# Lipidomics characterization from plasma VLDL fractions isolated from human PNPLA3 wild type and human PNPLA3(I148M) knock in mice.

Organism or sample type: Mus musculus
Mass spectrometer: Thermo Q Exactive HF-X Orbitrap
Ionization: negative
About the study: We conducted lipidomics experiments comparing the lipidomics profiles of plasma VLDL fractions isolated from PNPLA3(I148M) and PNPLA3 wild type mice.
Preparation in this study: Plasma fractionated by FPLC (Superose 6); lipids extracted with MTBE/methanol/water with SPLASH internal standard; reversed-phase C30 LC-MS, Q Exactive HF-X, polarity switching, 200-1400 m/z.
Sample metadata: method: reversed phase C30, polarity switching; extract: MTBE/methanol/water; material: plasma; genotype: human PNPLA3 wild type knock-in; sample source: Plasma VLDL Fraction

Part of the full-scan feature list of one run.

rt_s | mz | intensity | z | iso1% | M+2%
1367 | 306.9196 | 7.3e5 | - | - | -
1367 | 343.1241 | 6.2e5 | - | - | -
1367 | 244.0555 | 5.5e5 | - | - | -
1367 | 299.0978 | 4.7e5 | - | - | -
1367 | 272.0507 | 4.5e5 | - | - | -
1367 | 238.9318 | 4.5e5 | - | - | -
1367 | 372.1137 | 4.3e5 | - | - | -
1367 | 310.9314 | 4.1e5 | - | - | -
1367 | 374.9072 | 3.8e5 | - | - | -
1367 | 355.0875 | 3.6e5 | - | - | -
1367 | 399.9603 | 3.5e5 | - | - | -
1367 | 264.9346 | 3.4e5 | - | - | -
1367 | 346.9977 | 3.0e5 | - | - | -
1367 | 300.0817 | 3.0e5 | - | - | -
1367 | 371.9019 | 2.8e5 | - | - | -
1367 | 237.0760 | 2.7e5 | - | - | -
1367 | 334.9979 | 2.5e5 | - | - | -
1367 | 537.5264 | 2.5e5 | - | - | -
1367 | 439.8894 | 2.4e5 | - | - | -
1367 | 332.9224 | 2.3e5 | - | - | -
1368 | 312.0430 | 2.1e6 | - | - | -
1368 | 306.1061 | 1.1e6 | - | - | -
1368 | 353.9551 | 5.3e5 | - | - | -
1368 | 212.9877 | 3.4e5 | - | - | -
1368 | 453.4320 | 3.2e5 | - | - | -
1368 | 250.9645 | 2.9e5 | - | - | -
1368 | 621.6207 | 2.8e5 | - | - | -
1368 | 367.9070 | 2.4e5 | - | - | -
1368 | 301.1158 | 2.3e5 | - | - | -
1368 | 729.6172 | 1.6e6 | 1 | 52 | -
1368 | 746.6153 | 1.2e6 | 1 | 28 | -
1368 | 439.4162 | 4.8e5 | 1 | 28 | -
1368 | 467.4480 | 4.1e5 | 2 | 73 | -
1368 | 663.6678 | 3.3e5 | - | - | -
1368 | 402.9854 | 3.0e5 | - | - | -
1368 | 567.5372 | 2.7e5 | - | - | -
1368 | 551.5418 | 2.4e5 | 1 | 41 | -
1369 | 509.4946 | 3.5e5 | - | - | -
1369 | 651.6314 | 2.7e5 | - | - | -
1369 | 523.5104 | 2.6e5 | - | - | -
